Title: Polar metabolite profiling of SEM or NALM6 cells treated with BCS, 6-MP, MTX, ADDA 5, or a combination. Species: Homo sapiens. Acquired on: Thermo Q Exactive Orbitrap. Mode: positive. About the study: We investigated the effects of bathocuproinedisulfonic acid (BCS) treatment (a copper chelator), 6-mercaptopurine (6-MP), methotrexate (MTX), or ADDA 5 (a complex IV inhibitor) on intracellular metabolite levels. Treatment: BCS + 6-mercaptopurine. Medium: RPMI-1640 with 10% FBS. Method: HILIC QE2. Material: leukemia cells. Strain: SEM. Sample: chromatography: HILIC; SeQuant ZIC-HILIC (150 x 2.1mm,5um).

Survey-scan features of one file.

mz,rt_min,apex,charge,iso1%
213.098,2.26,6.2e5,-,-
211.119,2.26,6.2e5,-,-
154.061,2.26,5.9e5,-,-
236.114,2.26,5.9e5,-,-
150.066,2.26,5.8e5,-,-
207.124,2.26,5.8e5,-,-
117.102,2.26,5.7e5,-,-
192.088,2.26,5.5e5,-,-
180.077,2.26,5.5e5,-,-
113.107,2.26,5.4e5,-,-
180.088,2.26,5.4e5,-,-
193.144,2.26,5.3e5,-,-
232.119,2.26,5.2e5,-,-
127.050,2.26,5.2e5,-,-
108.056,2.26,5.2e5,-,-
223.119,2.26,5.2e5,-,-
177.077,2.26,5.1e5,-,-
218.103,2.26,5.1e5,-,-
222.098,2.26,5.1e5,-,-
205.108,2.26,5.0e5,-,-
135.066,2.26,4.9e5,-,-
222.135,2.26,4.9e5,-,-
139.061,2.26,4.9e5,-,-
159.113,2.26,4.6e5,-,-
238.130,2.26,4.6e5,-,-
146.092,2.26,4.5e5,-,-
196.108,2.26,4.5e5,-,-
182.104,2.26,4.5e5,-,-
211.083,2.26,4.5e5,-,-
133.061,2.26,4.4e5,-,-
141.102,2.26,4.3e5,-,-
254.124,2.26,4.3e5,-,-
153.066,2.26,4.3e5,-,-
227.114,2.26,4.3e5,-,-
199.083,2.26,4.2e5,-,-
174.088,2.26,4.1e5,-,-
180.113,2.26,4.0e5,-,-
178.098,2.26,4.0e5,-,-
226.130,2.26,3.9e5,-,-
233.114,2.26,3.7e5,-,-
221.103,2.26,3.7e5,-,-
252.109,2.26,3.6e5,-,-
240.109,2.26,3.6e5,-,-
207.088,2.26,3.6e5,-,-
157.072,2.26,3.6e5,-,-
234.135,2.26,3.6e5,-,-
251.125,2.26,3.5e5,-,-
201.098,2.26,3.4e5,-,-
160.108,2.26,3.4e5,-,-
212.114,2.26,3.3e5,-,-
263.125,2.26,3.3e5,-,-
151.061,2.26,3.2e5,-,-
327.201,2.26,3.2e5,-,-
225.134,2.26,3.2e5,-,-
265.140,2.26,3.2e5,-,-
132.077,2.26,3.1e5,-,-
166.061,2.26,3.1e5,-,-
116.071,2.26,3.0e5,-,-
135.055,2.26,2.9e5,-,-
173.082,2.26,2.8e5,-,-
187.098,2.26,2.8e5,-,-
196.083,2.26,2.7e5,-,-
204.088,2.26,2.7e5,-,-
98.060,2.26,2.7e5,-,-
259.130,2.26,2.6e5,-,-
230.103,2.26,2.6e5,-,-
275.125,2.26,2.6e5,-,-
130.159,2.26,2.5e5,-,-
219.124,2.26,2.5e5,-,-
261.145,2.26,2.5e5,-,-
277.140,2.26,2.4e5,-,-
209.140,2.26,2.4e5,-,-
200.093,2.26,2.3e5,-,-
235.119,2.26,2.2e5,-,-
236.047,2.26,2.1e5,-,-
124.051,2.28,1.3e6,-,-
249.134,2.28,5.5e5,-,-
90.055,2.28,4.3e5,-,-
184.170,2.28,3.2e5,-,-
249.109,2.28,2.8e5,-,-
105.045,2.28,2.4e5,-,-
163.061,2.28,2.4e5,-,-
176.082,2.28,2.1e5,-,-
147.067,2.28,1.7e5,-,-
126.093,2.31,5.2e5,-,-
166.159,2.31,3.6e5,-,-
400.242,2.31,3.4e5,-,-
86.079,2.33,1.5e6,-,-
283.175,2.33,1.3e6,-,-
222.031,2.33,1.3e6,-,-
98.047,2.33,8.8e5,-,-
86.084,2.33,7.6e5,-,-
300.201,2.33,6.5e5,-,-
97.063,2.33,6.4e5,-,-
280.136,2.33,6.1e5,-,-
427.095,2.33,3.7e5,-,-
86.073,2.33,2.1e5,-,-
162.090,2.33,2.0e5,-,-
797.586,2.33,1.8e5,-,-
325.102,2.36,1.5e6,1,16
